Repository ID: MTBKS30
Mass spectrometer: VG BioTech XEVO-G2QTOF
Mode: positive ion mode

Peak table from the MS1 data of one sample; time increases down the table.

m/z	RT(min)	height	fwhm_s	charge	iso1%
412.224	3.77	2.7e2	2	-	-
641.161	3.77	2.3e2	3	-	-
181.122	3.77	1.3e2	6	-	-
365.133	3.77	2.1e2	2	-	-
935.304	3.77	1.9e2	3	-	-
440.253	3.77	1.4e2	2	-	-
169.976	3.78	3.1e2	6	-	-
147.930	3.78	1.5e2	1	-	-
448.099	3.78	1.7e2	2	-	-
494.093	3.79	1.3e2	1	-	-
295.107	3.79	2.0e2	3	-	-
181.124	3.79	1.8e2	2	-	-
202.952	3.79	1.4e2	2	-	-
145.049	3.79	1.3e2	2	-	-
164.069	3.80	2.5e2	2	-	-
182.987	3.80	2.3e2	7	-	-
149.927	3.80	1.6e2	1	-	-
295.096	3.80	1.5e2	2	-	-
207.139	3.80	1.4e2	2	-	-
182.982	3.81	3.1e2	2	-	-
202.949	3.82	2.0e2	2	-	-
163.040	3.83	2.6e2	9	-	-
197.117	3.83	2.1e2	2	-	-
963.264	3.83	2.0e2	1	-	-
359.172	3.83	1.4e2	1	-	-
202.956	3.83	1.3e2	2	-	-
113.964	3.84	1.9e2	4	-	-
184.983	3.84	1.9e2	3	-	-
308.087	3.84	1.5e2	2	-	-
141.957	3.84	1.4e2	1	-	-
130.009	3.84	2.8e2	2	-	-
199.987	3.84	2.1e2	14	-	-
182.962	3.84	1.3e2	2	-	-
963.295	3.85	2.7e2	2	-	-
648.202	3.85	2.5e2	1	-	-
183.103	3.85	2.0e2	5	-	-
963.276	3.86	1.9e2	4	-	-
365.132	3.86	2.1e2	2	-	-
141.088	3.86	1.8e2	1	-	-
102.013	3.86	1.6e2	3	-	-
154.991	3.87	2.9e2	1	-	-
143.038	3.87	1.7e2	5	-	-
141.959	3.87	1.7e2	1	-	-
308.094	3.87	1.3e2	4	-	-
123.078	3.87	1.3e2	6	-	-
130.006	3.87	2.4e2	6	-	-
233.118	3.87	1.9e2	1	-	-
503.191	3.87	1.5e2	8	-	-
147.932	3.87	1.3e2	5	-	-
757.205	3.87	1.3e2	4	-	-
207.134	3.88	1.3e2	7	-	-
650.111	3.91	2.0e2	7	-	-
665.085	3.91	1.9e2	7	-	-
1274.225	3.92	3.0e2	5	-	-
649.120	3.94	3.8e2	7	-	-
519.028	3.94	2.0e2	4	-	-
333.046	3.94	1.9e2	7	-	-
519.009	3.95	1.9e2	4	-	-
130.011	3.96	1.3e2	4	-	-
593.384	3.97	1.4e2	3	-	-
171.995	3.98	1.7e2	6	-	-
756.446	3.98	1.2e2	5	-	-
593.372	3.99	4.0e2	6	-	-
487.164	3.99	1.4e2	3	-	-
933.286	3.99	1.2e2	5	-	-
227.160	3.99	1.2e2	4	-	-
182.986	3.99	3.0e2	6	-	-
755.386	3.99	1.4e2	3	-	-
163.040	4.00	2.7e2	9	-	-
143.038	4.01	2.0e2	5	-	-
593.362	4.01	2.2e2	3	-	-
156.967	4.01	1.6e2	7	-	-
771.211	4.01	1.4e2	4	-	-
128.951	4.04	3.9e2	5	-	-
186.956	4.04	3.3e2	8	-	-
130.972	4.04	1.7e2	4	-	-
112.017	4.05	2.9e2	4	-	-
130.048	4.05	1.5e2	2	-	-
466.118	4.05	1.5e2	4	-	-
111.984	4.05	1.3e2	10	-	-
89.505	4.06	1.4e2	5	-	-
128.947	4.06	2.4e2	3	-	-
197.114	4.06	1.3e2	4	-	-
171.992	4.06	2.0e2	2	-	-
116.068	4.06	1.4e2	2	-	-
184.983	4.07	2.0e2	10	-	-
463.327	4.07	1.7e2	2	-	-
147.930	4.07	1.3e2	5	-	-
325.044	4.09	1.8e2	2	-	-
207.138	4.09	1.6e2	5	-	-
633.117	4.10	4.0e2	4	-	-
466.099	4.10	2.1e2	4	-	-
648.072	4.10	1.8e2	4	-	-
85.029	4.10	1.5e2	3	-	-
633.134	4.11	3.9e2	3	-	-
451.127	4.11	2.7e2	5	-	-
181.120	4.12	1.6e2	4	-	-
503.241	4.12	1.4e2	10	-	-
191.142	4.12	1.4e2	5	-	-
181.122	4.13	1.4e2	8	-	-
